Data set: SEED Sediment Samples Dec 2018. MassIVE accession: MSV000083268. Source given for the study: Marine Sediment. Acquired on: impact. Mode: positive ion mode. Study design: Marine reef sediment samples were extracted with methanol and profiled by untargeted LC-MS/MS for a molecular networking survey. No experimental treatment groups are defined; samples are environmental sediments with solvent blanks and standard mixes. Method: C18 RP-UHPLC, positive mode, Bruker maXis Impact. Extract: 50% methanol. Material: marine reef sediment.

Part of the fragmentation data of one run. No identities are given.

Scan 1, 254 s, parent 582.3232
# Strong (> 20 %)
582.3231
# Weak (≤ 20 %)
89.0596, 133.0845, 144.0784, 177.1126, 178.1148, 193.0500, 277.1060, 469.9047, 479.2559, 558.0159, 579.3098, 579.8199, 580.3162

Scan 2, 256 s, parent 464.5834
# Strong (> 20 %)
89.0592, 133.0862, 177.1113, 349.1852, 393.2112, 405.2095, 437.2378, 449.2346, 462.9099
# Weak (≤ 20 %)
124.0791, 145.0847, 217.1025, 277.0984, 406.2109

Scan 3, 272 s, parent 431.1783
# Strong (> 20 %)
431.1781
# Weak (≤ 20 %)
124.9371, 185.1142, 287.0631, 288.0645, 425.1580, 429.1505

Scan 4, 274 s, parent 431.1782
# Strong (> 20 %)
431.1782
# Weak (≤ 20 %)
124.9371, 142.9480, 185.1146, 287.0631, 288.0668

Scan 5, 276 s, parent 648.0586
# Strong (> 20 %)
133.0881, 177.1113, 215.1263, 303.1813, 525.2830

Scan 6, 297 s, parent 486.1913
# Strong (> 20 %)
143.1072, 149.0226, 388.0376
# Weak (≤ 20 %)
95.0837, 166.0480, 171.0034, 265.0782, 319.1993, 352.0184, 372.0346, 389.0400, 486.1859

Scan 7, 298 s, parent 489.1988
# Strong (> 20 %)
489.1976
# Weak (≤ 20 %)
265.0797

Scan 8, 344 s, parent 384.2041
# Strong (> 20 %)
149.0232
# Weak (≤ 20 %)
95.0851, 121.0285, 133.0297, 137.1332, 148.0387, 150.0258, 165.0677, 166.0499, 284.1654

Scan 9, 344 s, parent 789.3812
# Strong (> 20 %)
789.3846
# Weak (≤ 20 %)
789.3097

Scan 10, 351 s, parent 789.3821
# Strong (> 20 %)
789.3823

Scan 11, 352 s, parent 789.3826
# Strong (> 20 %)
789.3848
# Weak (≤ 20 %)
109.1021

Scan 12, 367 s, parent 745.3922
# Strong (> 20 %)
745.3945

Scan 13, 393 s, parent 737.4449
# Strong (> 20 %)
307.2635, 737.4474
# Weak (≤ 20 %)
101.0577, 133.0871, 177.1106, 308.2654, 734.0978, 734.4393, 734.7773, 734.9386

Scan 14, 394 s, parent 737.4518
# Strong (> 20 %)
737.4465
# Weak (≤ 20 %)
89.0604, 133.0857, 177.1116, 221.1392, 263.2416, 307.2644, 308.2696, 734.1006, 734.4400, 734.7740, 734.9368, 735.0982, 735.4381

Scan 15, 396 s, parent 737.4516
# Strong (> 20 %)
307.2634, 737.4474
# Weak (≤ 20 %)
89.0604, 95.0843, 123.1153, 133.0864, 177.1134, 308.2663, 309.2743, 734.4371, 734.7640, 734.9476, 735.1093, 735.4389

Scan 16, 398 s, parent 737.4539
# Strong (> 20 %)
307.2640, 737.4464
# Weak (≤ 20 %)
89.0600, 109.1026, 133.0846, 177.1105, 263.2344, 308.2628, 734.1077, 734.4378, 734.7705, 734.9345, 735.1031, 735.4395

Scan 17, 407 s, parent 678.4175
# Strong (> 20 %)
678.4149
# Weak (≤ 20 %)
81.0713, 89.0605, 102.0695, 133.0838, 177.1089, 307.2631, 308.2673, 612.3796, 621.3580, 645.3734, 675.3963, 675.8989, 676.4321

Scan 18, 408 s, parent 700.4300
# Strong (> 20 %)
700.4293
# Weak (≤ 20 %)
89.0595, 133.0881, 307.2616, 308.2663, 371.1668, 634.3835, 634.8860, 635.3945, 643.3742, 644.0048, 697.9260, 698.4225, 698.9165

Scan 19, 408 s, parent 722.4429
# Strong (> 20 %)
722.4418
# Weak (≤ 20 %)
89.0595, 307.2599, 612.3870, 634.8868, 635.3962, 656.4059, 656.8996

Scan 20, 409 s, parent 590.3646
# Strong (> 20 %)
590.3639
# Weak (≤ 20 %)
89.0594, 109.1002, 133.0867, 177.1130, 277.0969, 307.2636, 308.2652, 524.3281, 533.3159, 533.8116, 587.3586, 587.8567, 588.3563

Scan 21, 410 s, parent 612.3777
# Strong (> 20 %)
612.3768
# Weak (≤ 20 %)
89.0597, 133.0849, 134.0894, 177.1122, 233.0713, 307.2632, 308.2646, 370.1694, 392.1825, 481.2691, 546.8396, 609.3678, 609.8661

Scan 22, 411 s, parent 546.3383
# Strong (> 20 %)
546.3376
# Weak (≤ 20 %)
80.0548, 89.0583, 95.0848, 133.0850, 137.1301, 307.2636, 308.2687, 309.2733, 371.1608, 543.3348, 544.8310

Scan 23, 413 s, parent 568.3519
# Strong (> 20 %)
568.3506
# Weak (≤ 20 %)
95.0860, 109.0997, 133.0865, 177.1107, 307.1695, 307.2630, 308.2665, 309.2766, 565.3442, 565.8499, 566.3444

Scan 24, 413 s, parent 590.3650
# Strong (> 20 %)
587.4030, 590.3639
# Weak (≤ 20 %)
133.0862, 307.2628, 308.2726, 469.2808, 475.2950, 587.3520, 587.8448, 588.3557, 588.4058

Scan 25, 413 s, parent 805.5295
# Strong (> 20 %)
805.5279
# Weak (≤ 20 %)
307.2638

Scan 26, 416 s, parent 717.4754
# Strong (> 20 %)
717.4786
# Weak (≤ 20 %)
308.2686

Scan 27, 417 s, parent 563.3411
# Strong (> 20 %)
563.3397
# Weak (≤ 20 %)
133.0857, 227.1998, 228.2029, 307.2605, 560.3348, 560.8314, 561.3344

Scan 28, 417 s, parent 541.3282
# Strong (> 20 %)
227.2003, 541.3265
# Weak (≤ 20 %)
89.0602, 133.0861, 228.2033, 538.3196, 538.8169

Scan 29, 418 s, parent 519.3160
# Strong (> 20 %)
227.2003, 519.3135
# Weak (≤ 20 %)
89.0587, 133.0849, 228.2030, 516.3036, 516.8060

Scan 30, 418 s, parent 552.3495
# Strong (> 20 %)
227.1999, 519.3130, 519.8118
# Weak (≤ 20 %)
228.2037, 233.0696, 277.0970, 483.2711, 497.3023, 497.8040, 505.2836, 505.7868, 520.3206, 527.2892, 527.7942

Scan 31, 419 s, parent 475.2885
# Strong (> 20 %)
227.2004, 475.2875
# Weak (≤ 20 %)
89.0592, 228.2039, 472.2792, 472.7800

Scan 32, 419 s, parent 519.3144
# Strong (> 20 %)
227.2005, 519.3135
# Weak (≤ 20 %)
89.0600, 133.0834, 174.0738, 189.0450, 228.2024, 233.0693, 453.2758, 453.7726, 461.2563, 475.2825, 516.3076

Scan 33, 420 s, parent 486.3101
# Strong (> 20 %)
227.2005
# Weak (≤ 20 %)
228.2048, 233.0695, 265.0801, 277.0944, 453.2737, 461.2587

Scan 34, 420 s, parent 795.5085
# Strong (> 20 %)
795.5086
# Weak (≤ 20 %)
227.2008, 228.2039

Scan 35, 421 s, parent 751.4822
# Strong (> 20 %)
751.4823
# Weak (≤ 20 %)
227.2005

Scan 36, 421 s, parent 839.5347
# Strong (> 20 %)
839.5344
# Weak (≤ 20 %)
227.2010, 228.2042, 707.4555

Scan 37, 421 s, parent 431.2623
# Strong (> 20 %)
227.2001, 228.2043, 431.2633
# Weak (≤ 20 %)
133.0865, 161.0644, 174.0740, 189.0440, 196.0871, 207.0523, 233.0683, 277.1013, 318.1857, 428.2570, 428.7549

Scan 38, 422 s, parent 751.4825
# Strong (> 20 %)
751.4822
# Weak (≤ 20 %)
227.2009

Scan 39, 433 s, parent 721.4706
# Strong (> 20 %)
721.4688
# Weak (≤ 20 %)
101.0583, 308.2647

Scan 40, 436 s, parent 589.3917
# Strong (> 20 %)
589.3911
# Weak (≤ 20 %)
354.0809, 455.9877, 558.0126, 586.0527

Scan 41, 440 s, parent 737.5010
# Strong (> 20 %)
737.5018
# Weak (≤ 20 %)
303.2342

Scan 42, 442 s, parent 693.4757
# Strong (> 20 %)
693.4763
# Weak (≤ 20 %)
437.1930, 691.4182

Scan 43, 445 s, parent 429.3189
# Strong (> 20 %)
429.3191
# Weak (≤ 20 %)
311.2939, 312.2973

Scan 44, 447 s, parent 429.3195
# Strong (> 20 %)
311.2953, 429.3182
# Weak (≤ 20 %)
312.2936

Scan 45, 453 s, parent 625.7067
# Strong (> 20 %)
540.0060, 622.0294, 623.0317
# Weak (≤ 20 %)
393.9713, 413.9757, 455.9868, 475.9951, 477.9874, 541.0084, 558.0172, 624.0321

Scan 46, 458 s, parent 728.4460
# Strong (> 20 %)
728.4424
# Weak (≤ 20 %)
133.0850, 307.2623

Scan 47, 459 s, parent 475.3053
# Strong (> 20 %)
475.3068
# Weak (≤ 20 %)
80.9467, 89.0589, 103.0731, 133.0850, 472.3011, 473.3094

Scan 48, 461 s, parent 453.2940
# Strong (> 20 %)
453.2924
# Weak (≤ 20 %)
450.2809

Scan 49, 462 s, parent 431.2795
# Strong (> 20 %)
431.2807
# Weak (≤ 20 %)
311.2967

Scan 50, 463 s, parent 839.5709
# Strong (> 20 %)
839.5699
# Weak (≤ 20 %)
103.0746

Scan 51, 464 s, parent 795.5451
# Strong (> 20 %)
795.5438

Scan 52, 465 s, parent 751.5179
# Strong (> 20 %)
751.5184

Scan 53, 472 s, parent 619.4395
# Strong (> 20 %)
540.0065, 619.4398
# Weak (≤ 20 %)
289.9421, 331.9548, 351.9609, 393.9712, 413.9772, 415.9729, 455.9862, 457.9811, 475.9941, 477.9904, 541.0110, 558.0173

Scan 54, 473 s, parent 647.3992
# Strong (> 20 %)
647.3954
# Weak (≤ 20 %)
133.0873, 307.2607, 519.2657

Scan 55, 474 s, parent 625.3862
# Strong (> 20 %)
622.0291, 623.0318
# Weak (≤ 20 %)
477.9902, 540.0056, 558.0161, 625.3835

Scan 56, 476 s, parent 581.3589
# Strong (> 20 %)
581.3578
# Weak (≤ 20 %)
89.0602, 153.0885, 307.2633, 309.2749, 328.2571, 523.2870, 558.0168, 578.3507

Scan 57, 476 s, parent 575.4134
# Strong (> 20 %)
575.4132
# Weak (≤ 20 %)
95.0876, 307.2632, 519.2659

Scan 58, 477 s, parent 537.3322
# Strong (> 20 %)
537.3325
# Weak (≤ 20 %)
67.0556, 81.0698, 89.0602, 95.0836, 109.0997, 123.1156, 133.0871, 137.1299, 159.1178, 307.2635, 308.2658, 534.3939, 534.8209

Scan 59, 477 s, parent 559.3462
# Strong (> 20 %)
559.3445
# Weak (≤ 20 %)
133.0847, 307.2626

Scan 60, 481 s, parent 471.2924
# Strong (> 20 %)
471.2907
# Weak (≤ 20 %)
89.0595, 95.0841, 133.0855, 196.0843, 251.0470, 307.2612, 353.2616, 468.2824
